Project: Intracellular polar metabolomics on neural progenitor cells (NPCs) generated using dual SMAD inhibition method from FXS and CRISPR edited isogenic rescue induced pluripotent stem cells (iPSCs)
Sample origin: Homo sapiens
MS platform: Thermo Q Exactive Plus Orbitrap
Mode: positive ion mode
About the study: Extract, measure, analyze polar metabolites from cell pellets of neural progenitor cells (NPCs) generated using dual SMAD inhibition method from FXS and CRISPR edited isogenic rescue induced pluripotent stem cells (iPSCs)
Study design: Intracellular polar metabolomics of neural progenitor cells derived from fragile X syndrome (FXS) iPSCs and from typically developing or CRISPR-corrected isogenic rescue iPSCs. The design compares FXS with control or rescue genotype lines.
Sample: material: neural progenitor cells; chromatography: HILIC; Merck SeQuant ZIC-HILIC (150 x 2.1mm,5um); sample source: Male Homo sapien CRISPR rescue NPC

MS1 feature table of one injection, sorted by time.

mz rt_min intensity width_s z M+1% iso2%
208.133 11.78 4.6e4 14 - - -
120.081 11.78 4.2e4 38 - - -
256.983 11.78 3.7e4 14 - - -
250.093 11.81 2.0e5 42 - - -
137.107 11.81 5.0e4 72 - - -
278.247 11.81 3.7e4 9 - - -
422.035 11.83 1.1e5 12 - - -
830.505 11.83 7.7e4 9 - - -
243.659 11.83 5.8e4 17 - - -
237.163 11.83 5.1e4 17 - - -
172.112 11.83 4.9e4 45 - - -
136.057 11.83 4.7e4 10 - - -
405.009 11.86 5.5e5 12 1 14 -
598.067 11.86 2.5e5 13 1 18 -
581.041 11.86 8.2e4 9 - - -
993.503 11.86 6.1e4 19 - - -
186.022 11.86 6.0e4 13 - - -
705.795 11.86 5.6e4 6 - - -
213.639 11.86 5.0e4 14 - - -
177.095 11.86 4.1e4 36 - - -
91.054 11.88 1.1e5 19 - - -
603.023 11.88 7.5e4 10 - - -
204.032 11.88 5.8e4 12 - - -
268.118 11.88 5.4e4 55 - - -
152.082 11.88 4.1e4 13 - - -
183.077 11.88 4.0e4 13 - - -
621.443 11.91 1.8e5 12 - - -
193.154 11.91 4.0e4 9 - - -
618.448 11.93 7.6e4 22 - - -
116.126 11.93 4.3e4 13 - - -
96.064 11.93 4.3e4 25 - - -
148.116 11.93 3.3e4 16 - - -
563.977 11.95 6.7e4 22 - - -
545.964 11.95 5.4e4 13 - - -
182.023 11.95 5.0e4 62 - - -
523.997 11.98 6.2e5 22 1 13 -
243.157 11.98 2.0e5 19 - - -
101.060 11.98 4.2e4 23 - - -
133.079 11.98 3.9e4 16 - - -
156.990 11.98 3.8e4 17 - - -
215.157 11.98 3.5e4 14 - - -
671.164 12.00 6.9e4 10 - - -
818.746 12.00 5.9e4 6 - - -
172.169 12.00 4.6e4 16 - - -
745.043 12.03 1.2e5 4 - - -
818.945 12.03 8.5e4 20 - - -
240.142 12.03 4.5e4 32 - - -
89.060 12.03 4.3e4 12 - - -
130.123 12.03 3.9e4 13 - - -
819.146 12.05 2.2e5 12 - - -
744.587 12.05 2.1e5 23 - - -
819.246 12.05 1.5e5 19 - - -
819.045 12.05 1.5e5 17 - - -
196.116 12.05 4.5e4 10 - - -
140.126 12.07 5.0e4 69 - - -
118.092 12.07 4.2e4 17 - - -
296.045 12.07 4.2e4 10 - - -
112.039 12.07 3.9e4 12 - - -
744.769 12.10 3.3e5 20 - - -
744.496 12.10 1.5e5 32 - - -
819.346 12.10 1.4e5 12 - - -
136.097 12.10 5.5e4 95 - - -
154.097 12.10 4.3e4 26 - - -
819.446 12.10 4.1e4 16 - - -
215.094 12.10 3.2e4 13 - - -
744.951 12.12 3.2e5 10 - - -
152.057 12.12 2.5e5 39 - - -
744.405 12.12 2.0e5 6 - - -
203.175 12.12 1.8e5 52 - - -
828.755 12.12 1.0e5 23 - - -
818.845 12.12 8.4e4 12 - - -
198.123 12.12 6.3e4 95 - - -
156.138 12.12 5.5e4 100 - - -
909.937 12.12 4.2e4 16 - - -
325.160 12.15 5.6e5 19 1 16 -
487.213 12.15 1.0e5 22 - - -
197.092 12.15 6.3e4 130 - - -
178.072 12.15 4.6e4 27 - - -
278.247 12.15 4.1e4 16 - - -
429.278 12.15 4.0e4 35 - - -
744.678 12.17 3.2e5 19 - - -
744.860 12.17 2.4e5 14 - - -
199.131 12.17 8.6e4 17 - - -
143.118 12.17 4.8e4 19 - - -
133.101 12.17 4.1e4 13 - - -
369.150 12.19 7.8e4 16 - - -
682.705 12.19 7.2e4 19 - - -
166.064 12.19 4.7e4 25 - - -
280.983 12.22 6.5e4 61 - - -
147.084 12.22 4.3e4 14 - - -
223.165 12.22 4.1e4 16 - - -
136.076 12.24 6.0e4 75 - - -
220.925 12.24 5.8e4 43 - - -
215.102 12.24 5.0e4 14 - - -
132.089 12.24 4.7e4 32 - - -
100.040 12.24 4.5e4 13 - - -
347.142 12.24 4.5e4 10 - - -
126.066 12.24 4.0e4 25 - - -
142.948 12.27 9.0e4 74 - - -
337.933 12.27 5.3e4 12 - - -
